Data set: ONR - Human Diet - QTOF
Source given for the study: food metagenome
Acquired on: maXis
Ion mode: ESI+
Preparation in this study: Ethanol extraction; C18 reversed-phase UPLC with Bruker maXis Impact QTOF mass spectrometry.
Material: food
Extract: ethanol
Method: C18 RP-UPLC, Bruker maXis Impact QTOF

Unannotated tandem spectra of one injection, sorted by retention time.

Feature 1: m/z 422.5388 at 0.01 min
{131.002, 999}
{149.010, 253}
{98.976, 93}
{100.993, 91}
{167.023, 85}
{132.007, 83}

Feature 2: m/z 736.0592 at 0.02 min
{644.011, 999}
{622.029, 200}
{645.014, 178}
{131.002, 102}
{115.036, 78}
{377.018, 55}
{623.026, 46}
{602.026, 21}
{646.012, 21}

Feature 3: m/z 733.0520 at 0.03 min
{644.012, 999}
{622.031, 199}
{131.002, 120}
{645.017, 101}
{115.036, 92}
{377.018, 62}
{623.033, 44}
{602.028, 38}
{223.052, 29}
{112.994, 23}

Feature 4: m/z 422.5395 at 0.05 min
{131.000, 999}
{149.013, 412}
{112.993, 216}
{290.936, 117}
{393.988, 114}

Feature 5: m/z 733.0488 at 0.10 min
{644.008, 999}
{622.031, 236}
{377.017, 118}
{645.017, 97}
{131.002, 92}
{115.036, 67}
{149.015, 56}
{623.027, 25}
{98.975, 25}

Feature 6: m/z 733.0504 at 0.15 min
{644.010, 999}
{622.030, 242}
{131.001, 175}
{645.010, 108}
{115.036, 90}
{377.021, 75}
{149.009, 68}
{623.029, 41}
{100.990, 32}
{386.022, 32}

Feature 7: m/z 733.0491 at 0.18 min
{644.010, 999}
{622.028, 406}
{131.001, 183}
{115.035, 167}
{377.014, 120}
{645.015, 120}
{149.010, 87}
{602.033, 39}
{623.025, 39}
{641.000, 32}

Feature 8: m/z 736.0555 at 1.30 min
{644.011, 999}
{622.027, 213}
{645.021, 109}
{115.037, 102}
{131.001, 100}
{377.020, 62}
{623.041, 58}
{203.052, 50}
{149.011, 48}

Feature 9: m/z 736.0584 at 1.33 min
{644.010, 999}
{622.031, 243}
{645.019, 210}
{115.037, 148}
{131.003, 131}
{377.014, 110}
{149.012, 97}
{223.046, 43}

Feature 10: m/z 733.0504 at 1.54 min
{644.009, 999}
{622.022, 324}
{115.035, 190}
{131.001, 165}
{645.015, 153}
{149.012, 101}
{602.030, 56}
{623.030, 54}

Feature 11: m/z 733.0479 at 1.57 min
{644.012, 999}
{622.028, 356}
{131.002, 267}
{377.019, 159}
{115.035, 132}
{645.016, 117}
{623.031, 60}

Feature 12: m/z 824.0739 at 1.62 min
{622.028, 999}
{203.052, 432}
{188.070, 345}
{644.009, 152}
{205.096, 150}
{623.036, 138}
{204.055, 56}
{189.077, 44}
{645.012, 28}
{203.140, 25}

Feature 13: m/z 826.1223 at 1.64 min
{622.030, 999}
{203.053, 340}
{188.071, 303}
{644.010, 201}
{623.030, 175}
{205.096, 120}
{624.035, 36}
{645.019, 34}
{189.074, 33}
{249.063, 25}

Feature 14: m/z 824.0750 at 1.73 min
{203.052, 999}
{644.013, 523}
{622.029, 382}
{205.067, 107}
{205.098, 84}
{188.073, 82}
{204.059, 72}
{132.987, 59}
{135.000, 49}

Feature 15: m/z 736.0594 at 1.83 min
{644.010, 999}
{622.031, 362}
{645.012, 112}
{377.019, 108}
{131.001, 83}
{623.037, 82}
{149.013, 64}
{115.037, 63}
{112.992, 53}
{602.022, 42}

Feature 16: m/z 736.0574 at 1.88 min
{644.012, 999}
{622.028, 209}
{645.014, 117}
{377.018, 117}
{131.001, 104}
{115.037, 101}
{149.012, 58}
{135.002, 55}
{623.032, 44}
{646.025, 42}

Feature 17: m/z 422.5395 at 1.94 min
{131.002, 999}
{149.011, 284}
{112.989, 150}
{376.516, 110}

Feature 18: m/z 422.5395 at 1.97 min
{131.002, 999}
{149.013, 310}
{112.991, 240}
{393.974, 137}
{415.973, 137}

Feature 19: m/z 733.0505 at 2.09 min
{644.009, 999}
{622.027, 324}
{131.002, 111}
{115.036, 110}
{377.026, 103}
{645.012, 61}
{623.036, 41}
{135.004, 40}

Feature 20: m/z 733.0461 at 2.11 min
{644.008, 999}
{622.028, 274}
{131.001, 152}
{377.013, 107}
{115.037, 53}
{623.025, 50}
{645.016, 47}
{149.012, 43}
{602.020, 37}

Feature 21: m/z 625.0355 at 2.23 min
{622.029, 999}
{623.032, 179}
{540.006, 114}
{477.991, 44}
{558.016, 37}
{475.994, 27}
{393.970, 25}

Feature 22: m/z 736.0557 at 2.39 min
{644.010, 999}
{622.029, 291}
{645.014, 227}
{131.002, 160}
{115.038, 137}
{149.010, 74}
{646.011, 66}
{377.024, 58}
{602.012, 50}
{112.992, 36}

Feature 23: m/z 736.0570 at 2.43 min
{644.013, 999}
{622.028, 273}
{645.014, 175}
{115.036, 161}
{131.003, 96}
{377.013, 57}
{149.012, 40}
{623.037, 33}

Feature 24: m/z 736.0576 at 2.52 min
{644.009, 999}
{622.032, 206}
{645.013, 131}
{131.002, 116}
{115.037, 76}
{377.015, 53}
{149.010, 39}
{135.001, 36}
{623.039, 34}
{602.028, 31}

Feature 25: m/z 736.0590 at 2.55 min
{644.011, 999}
{645.011, 293}
{622.027, 278}
{115.036, 202}
{131.000, 125}
{377.017, 115}
{149.013, 82}

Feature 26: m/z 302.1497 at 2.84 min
{261.076, 999}
{181.050, 816}
{217.049, 590}
{225.075, 566}
{275.090, 473}
{151.040, 305}
{211.061, 295}
{167.034, 262}
{246.053, 245}
{262.078, 233}

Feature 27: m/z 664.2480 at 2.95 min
{622.029, 999}
{664.245, 860}
{502.189, 199}
{148.062, 106}
{220.119, 94}
{623.034, 80}
{503.195, 44}
{477.989, 41}
{540.019, 38}
{558.012, 31}

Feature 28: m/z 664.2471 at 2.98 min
{664.246, 999}
{622.030, 725}
{502.195, 140}
{220.120, 115}
{503.196, 82}
{148.063, 60}
{623.033, 41}
{540.002, 39}
{478.000, 36}
{382.163, 29}

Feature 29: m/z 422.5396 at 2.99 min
{131.002, 999}
{149.011, 576}
{112.991, 256}
{136.077, 173}
{393.967, 149}
{287.107, 147}

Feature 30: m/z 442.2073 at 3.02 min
{221.081, 999}
{442.208, 152}
{222.084, 107}
{177.054, 64}
{232.960, 27}

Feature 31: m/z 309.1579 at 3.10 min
{251.092, 999}
{175.038, 326}
{207.064, 176}
{147.044, 149}
{252.097, 120}
{119.049, 55}
{204.079, 45}
{211.078, 37}
{147.075, 37}
{131.005, 36}

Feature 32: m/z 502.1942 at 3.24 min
{220.119, 999}
{202.108, 508}
{502.191, 395}
{160.062, 230}
{221.121, 125}
{203.112, 60}
{163.039, 42}
{121.029, 40}
{283.059, 21}
{188.092, 20}

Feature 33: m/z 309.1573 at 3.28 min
{275.091, 999}
{225.076, 758}
{181.050, 711}
{129.026, 428}
{231.065, 338}
{151.039, 248}
{173.052, 212}
{260.068, 197}
{276.095, 158}
{242.057, 90}

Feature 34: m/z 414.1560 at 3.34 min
{275.125, 999}
{414.155, 598}
{235.133, 302}
{276.130, 164}
{355.084, 67}
{99.044, 63}
{280.192, 57}
{149.098, 56}
{213.088, 51}
{131.086, 40}

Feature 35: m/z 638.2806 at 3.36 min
{221.081, 999}
{579.207, 179}
{638.280, 141}
{222.084, 116}
{580.210, 61}
{177.055, 37}

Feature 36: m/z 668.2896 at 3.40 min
{622.027, 999}
{221.081, 412}
{668.290, 184}
{609.218, 148}
{623.035, 105}
{222.083, 93}
{340.136, 60}
{540.007, 53}
{477.993, 50}

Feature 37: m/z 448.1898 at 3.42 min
{418.653, 999}
{287.055, 542}
{419.154, 531}
{148.061, 409}
{220.119, 357}
{225.076, 251}
{382.172, 210}
{419.656, 142}
{202.108, 123}
{448.189, 115}

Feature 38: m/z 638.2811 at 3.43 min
{221.081, 999}
{638.281, 457}
{222.086, 177}
{579.200, 93}
{580.216, 72}
{622.025, 28}
{223.085, 27}

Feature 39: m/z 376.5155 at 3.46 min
{359.074, 999}
{199.094, 969}
{163.040, 716}
{131.000, 544}
{215.054, 468}
{241.103, 382}
{136.080, 326}
{200.101, 281}
{107.051, 233}
{360.075, 233}

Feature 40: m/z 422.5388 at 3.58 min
{131.003, 999}
{149.012, 580}
{98.975, 261}
{110.071, 227}
{136.074, 215}
{251.087, 205}
{112.994, 198}
{212.109, 160}
{393.973, 157}
{223.055, 154}

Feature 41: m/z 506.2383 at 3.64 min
{221.081, 999}
{222.084, 176}
{177.055, 110}
{447.164, 75}
{145.028, 29}
{506.241, 23}
{223.085, 21}

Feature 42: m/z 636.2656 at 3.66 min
{577.192, 999}
{221.080, 479}
{636.266, 350}
{578.196, 268}
{415.139, 239}
{222.084, 118}
{579.197, 77}
{177.056, 69}
{151.038, 67}
{207.016, 43}

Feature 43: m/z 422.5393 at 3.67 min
{131.002, 999}
{149.011, 223}
{251.088, 159}
{98.977, 153}
{110.076, 118}
{159.113, 118}
{72.081, 116}
{271.945, 114}
{274.927, 109}
{137.061, 104}

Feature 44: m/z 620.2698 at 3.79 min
{540.006, 999}
{477.990, 408}
{558.018, 325}
{475.993, 252}
{393.971, 221}
{455.988, 203}
{413.976, 148}
{331.953, 132}
{415.973, 121}
{541.009, 116}

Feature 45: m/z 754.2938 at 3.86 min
{754.295, 999}
{382.169, 277}
{706.273, 118}
{177.052, 116}
{736.276, 108}
{220.121, 81}
{751.349, 65}
{557.215, 64}
{148.062, 63}
{383.178, 60}

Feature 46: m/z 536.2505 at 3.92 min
{251.091, 999}
{252.095, 132}
{536.244, 101}
{207.063, 67}
{175.038, 47}
{375.088, 34}
{337.067, 28}

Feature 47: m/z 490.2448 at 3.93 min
{221.081, 999}
{222.084, 155}
{177.054, 100}
{431.171, 39}
{223.085, 33}
{145.030, 21}

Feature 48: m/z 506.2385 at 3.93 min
{251.092, 999}
{252.097, 126}
{506.239, 118}
{207.066, 62}
{175.041, 38}
{301.067, 21}

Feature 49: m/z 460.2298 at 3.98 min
{184.074, 999}
{104.106, 243}
{256.094, 204}
{426.226, 153}
{312.122, 108}
{299.111, 97}
{226.085, 61}
{222.088, 59}
{185.078, 55}
{86.096, 53}

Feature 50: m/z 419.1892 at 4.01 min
{419.189, 999}
{131.002, 205}
{149.012, 90}
{127.034, 54}
{156.079, 52}
{159.110, 50}
{413.976, 48}

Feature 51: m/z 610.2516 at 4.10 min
{220.121, 999}
{238.131, 794}
{610.253, 742}
{344.173, 437}
{504.209, 373}
{192.125, 334}
{326.161, 155}
{221.121, 142}
{303.048, 132}
{345.175, 116}

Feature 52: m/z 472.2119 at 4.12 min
{107.049, 999}
{260.129, 587}
{154.087, 413}
{366.170, 268}
{261.134, 117}
{221.082, 51}
{108.052, 50}
{120.079, 48}
{365.162, 47}
{135.003, 46}

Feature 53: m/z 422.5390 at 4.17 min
{131.002, 999}
{149.012, 347}
{112.991, 138}
{415.975, 124}
{100.991, 100}
{276.132, 92}
{171.121, 83}
{245.120, 79}
{237.025, 78}
{237.130, 78}

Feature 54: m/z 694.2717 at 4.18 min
{694.271, 999}
{382.174, 289}
{148.061, 144}
{220.120, 129}
{207.066, 108}
{202.107, 81}
{383.177, 78}
{107.048, 37}
{509.080, 17}
{237.024, 17}

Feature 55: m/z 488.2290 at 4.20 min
{411.145, 999}
{429.154, 423}
{399.142, 267}
{412.149, 241}
{131.048, 145}
{430.155, 142}
{192.077, 98}
{339.122, 98}
{400.150, 82}
{163.076, 79}

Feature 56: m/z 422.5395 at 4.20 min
{131.002, 999}
{149.012, 256}
{98.975, 138}
{393.973, 138}
{86.095, 101}
{312.968, 94}
{134.992, 85}
{351.951, 85}

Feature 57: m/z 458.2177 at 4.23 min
{381.133, 999}
{399.143, 321}
{369.133, 308}
{382.137, 285}
{309.112, 101}
{366.110, 93}
{370.138, 88}
{277.086, 75}
{400.147, 69}
{349.107, 49}

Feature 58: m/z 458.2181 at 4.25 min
{381.135, 999}
{382.138, 278}
{369.137, 234}
{399.142, 204}
{184.072, 133}
{366.106, 103}
{277.084, 81}
{309.110, 75}
{370.138, 62}
{273.096, 57}

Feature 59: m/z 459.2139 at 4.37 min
{251.091, 999}
{211.096, 216}
{175.039, 180}
{184.075, 147}
{207.067, 129}
{252.103, 89}
{301.072, 85}
{155.071, 74}
{212.102, 66}
{382.138, 52}

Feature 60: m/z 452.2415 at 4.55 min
{184.073, 999}
{104.108, 152}
{125.000, 124}
{452.247, 89}
{86.102, 60}
{131.001, 57}
{129.101, 56}
{183.112, 44}
{248.952, 40}
{280.964, 39}

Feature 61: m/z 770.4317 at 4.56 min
{770.428, 999}
{177.055, 512}
{178.058, 72}

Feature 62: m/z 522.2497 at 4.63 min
{219.064, 999}
{357.134, 450}
{165.055, 221}
{313.105, 168}
{294.112, 145}
{107.049, 144}
{188.070, 141}
{220.071, 134}
{463.174, 116}
{358.135, 86}

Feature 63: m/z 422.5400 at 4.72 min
{131.002, 999}
{149.015, 344}
{393.971, 164}
{98.975, 139}
{365.107, 138}
{112.991, 122}
{330.996, 99}

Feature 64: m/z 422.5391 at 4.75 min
{131.001, 999}
{149.012, 323}
{112.991, 196}
{107.052, 183}
{98.974, 144}
{140.066, 119}

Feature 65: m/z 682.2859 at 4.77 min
{221.081, 999}
{207.065, 233}
{623.214, 135}
{682.290, 127}
{222.082, 98}
{147.045, 92}
{179.071, 85}
{208.068, 62}
{177.057, 46}
{403.142, 39}

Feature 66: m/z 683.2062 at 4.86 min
{521.154, 999}
{522.156, 362}
{683.205, 169}
{523.155, 101}
{221.083, 67}
{184.074, 27}
{524.156, 21}

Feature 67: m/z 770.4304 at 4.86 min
{770.432, 999}
{177.055, 582}
{768.417, 126}
{178.057, 75}
{87.044, 47}
{608.384, 24}
{221.080, 18}
{195.064, 16}
{446.253, 13}
{179.058, 13}

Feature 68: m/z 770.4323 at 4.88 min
{770.432, 999}
{177.055, 721}
{768.417, 89}
{87.046, 46}
{608.373, 38}
{178.058, 31}

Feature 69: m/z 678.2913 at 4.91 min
{177.055, 999}
{678.292, 792}
{315.123, 200}
{277.107, 186}
{219.065, 153}
{145.028, 134}
{619.215, 112}
{425.124, 102}
{557.175, 96}
{197.081, 96}

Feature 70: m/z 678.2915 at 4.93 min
{177.055, 999}
{678.294, 490}
{315.122, 221}
{277.107, 198}
{219.067, 169}
{197.080, 150}
{178.059, 145}
{251.089, 144}
{427.140, 143}
{161.059, 135}

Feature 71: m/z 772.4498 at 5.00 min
{772.447, 999}
{177.055, 496}
{770.434, 135}
{178.059, 66}
{610.391, 40}
{87.046, 32}
{107.047, 26}
{712.202, 25}
{195.061, 23}
{644.010, 21}

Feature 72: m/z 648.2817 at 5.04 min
{251.093, 999}
{147.042, 220}
{648.280, 180}
{252.095, 157}
{287.090, 135}
{191.072, 120}
{221.080, 64}
{184.073, 61}
{189.053, 60}
{177.053, 41}

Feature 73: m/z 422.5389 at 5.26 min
{131.002, 999}
{112.992, 229}
{149.012, 177}
{151.111, 104}
{331.951, 85}
{329.963, 82}
{274.934, 81}

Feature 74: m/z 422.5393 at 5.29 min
{131.001, 999}
{149.014, 421}
{112.991, 245}
{107.050, 158}
{82.979, 124}

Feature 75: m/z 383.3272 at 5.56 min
{348.288, 999}
{365.314, 216}
{349.294, 182}
{366.319, 86}
{121.103, 81}
{232.965, 69}
{72.082, 63}
{161.135, 54}
{192.177, 52}
{81.071, 51}

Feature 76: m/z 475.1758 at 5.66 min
{177.054, 999}
{304.264, 332}
{145.028, 261}
{285.113, 212}
{161.058, 166}
{178.059, 148}
{219.062, 134}
{151.073, 103}
{253.087, 96}
{107.049, 91}

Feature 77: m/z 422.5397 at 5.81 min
{131.002, 999}
{149.013, 501}
{112.990, 208}
{392.295, 126}
{131.084, 122}

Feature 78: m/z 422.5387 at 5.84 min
{131.002, 999}
{149.012, 417}
{112.993, 185}
{132.005, 120}
{420.283, 120}

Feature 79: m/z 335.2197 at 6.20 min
{147.044, 999}
{177.054, 505}
{145.029, 487}
{119.050, 308}
{255.103, 302}
{223.076, 234}
{151.008, 196}
{131.048, 154}
{335.218, 132}
{149.060, 129}

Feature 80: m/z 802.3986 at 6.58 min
{337.274, 999}
{556.306, 775}
{557.305, 345}
{538.293, 247}
{586.311, 236}
{338.277, 227}
{220.036, 195}
{604.319, 131}
{619.469, 114}
{146.982, 96}

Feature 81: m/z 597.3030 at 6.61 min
{337.275, 999}
{481.233, 651}
{104.107, 355}
{184.072, 343}
{540.303, 286}
{338.276, 280}
{482.231, 211}
{473.197, 200}
{86.097, 154}
{455.188, 140}

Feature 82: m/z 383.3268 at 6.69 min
{383.327, 999}
{365.315, 771}
{305.296, 628}
{335.304, 404}
{347.310, 351}
{366.322, 221}
{291.279, 152}
{306.299, 124}
{348.316, 113}
{336.310, 96}

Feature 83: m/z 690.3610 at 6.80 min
{387.289, 999}
{388.294, 279}
{220.037, 125}
{188.092, 111}
{385.274, 56}
{268.058, 51}
{604.304, 48}
{389.296, 46}
{286.069, 31}
{206.102, 28}

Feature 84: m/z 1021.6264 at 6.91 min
{520.340, 999}
{521.344, 277}
{184.074, 192}
{104.107, 110}
{522.347, 55}
{502.330, 48}

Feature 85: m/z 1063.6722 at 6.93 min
{520.340, 999}
{544.340, 894}
{542.321, 527}
{184.073, 490}
{104.107, 416}
{521.345, 289}
{545.343, 266}
{1063.671, 234}
{483.250, 223}
{543.326, 167}

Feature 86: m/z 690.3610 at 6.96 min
{387.290, 999}
{388.293, 229}
{220.037, 175}
{188.092, 78}
{606.319, 63}
{483.248, 52}
{184.072, 44}
{286.067, 40}
{145.103, 38}
{389.292, 37}

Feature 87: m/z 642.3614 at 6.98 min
{339.289, 999}
{340.293, 273}
{220.036, 118}
{188.092, 59}
{341.297, 33}
{286.068, 30}
{268.059, 27}
{265.252, 24}

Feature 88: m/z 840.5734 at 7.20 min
{544.337, 999}
{485.265, 555}
{545.340, 290}
{146.982, 212}
{486.268, 146}
{339.289, 119}
{546.344, 59}
{340.291, 39}
{86.097, 39}
{487.272, 30}

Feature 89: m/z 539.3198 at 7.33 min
{539.318, 999}
{537.337, 980}
{485.264, 397}
{184.073, 333}
{104.108, 72}
{146.980, 67}
{139.109, 64}
{339.295, 59}
{337.276, 56}
{507.218, 55}

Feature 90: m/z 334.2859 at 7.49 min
{334.286, 999}
{263.247, 479}
{264.250, 91}
{306.289, 90}
{224.237, 74}
{124.087, 38}
{152.081, 30}
{126.069, 25}
{220.211, 22}
{131.002, 21}

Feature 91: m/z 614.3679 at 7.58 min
{341.306, 999}
{158.082, 344}
{342.307, 307}
{560.335, 272}
{176.091, 185}
{220.035, 163}
{542.324, 138}
{140.072, 136}
{543.326, 107}
{122.059, 95}

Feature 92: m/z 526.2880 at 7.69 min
{184.073, 999}
{524.371, 225}
{104.107, 217}
{185.076, 59}
{506.361, 58}
{341.304, 40}
{124.999, 38}
{86.097, 32}
{258.110, 25}

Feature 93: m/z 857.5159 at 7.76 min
{597.488, 999}
{283.019, 989}
{855.473, 457}
{184.074, 320}
{598.492, 308}
{857.516, 252}
{601.528, 243}
{575.503, 197}
{263.234, 127}
{337.273, 127}

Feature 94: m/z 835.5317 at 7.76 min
{575.503, 999}
{184.073, 488}
{576.511, 444}
{577.513, 93}
{313.271, 61}
{263.238, 43}
{337.274, 42}
{239.236, 42}
{185.076, 40}
{109.100, 36}

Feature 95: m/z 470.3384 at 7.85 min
{438.310, 999}
{218.093, 445}
{470.337, 320}
{439.314, 307}
{412.295, 155}
{184.071, 134}
{219.099, 88}
{114.069, 69}
{132.080, 66}
{295.318, 64}

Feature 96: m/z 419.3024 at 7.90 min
{386.318, 999}
{137.047, 276}
{387.319, 201}
{419.303, 115}
{184.073, 91}
{388.319, 68}
{311.255, 61}
{358.323, 61}
{107.086, 60}
{114.069, 53}

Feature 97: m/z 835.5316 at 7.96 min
{575.504, 999}
{184.073, 486}
{576.506, 480}
{573.487, 361}
{263.237, 90}
{577.508, 89}
{574.493, 80}
{239.240, 76}
{313.275, 50}
{337.273, 45}

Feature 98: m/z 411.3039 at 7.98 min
{411.304, 999}
{297.236, 427}
{365.299, 99}
{337.205, 90}
{319.197, 89}
{298.240, 86}
{317.176, 69}
{184.073, 52}
{113.017, 32}
{321.216, 31}

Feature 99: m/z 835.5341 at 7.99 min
{575.504, 999}
{576.508, 535}
{184.073, 452}
{573.487, 270}
{574.494, 174}
{239.237, 90}
{577.514, 60}
{263.237, 59}
{313.276, 58}
{93.070, 39}

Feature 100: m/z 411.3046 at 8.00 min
{411.305, 999}
{297.237, 362}
{319.195, 144}
{365.302, 134}
{337.205, 90}
{339.222, 90}
{317.177, 83}
{184.076, 62}
{298.237, 58}
{380.332, 56}
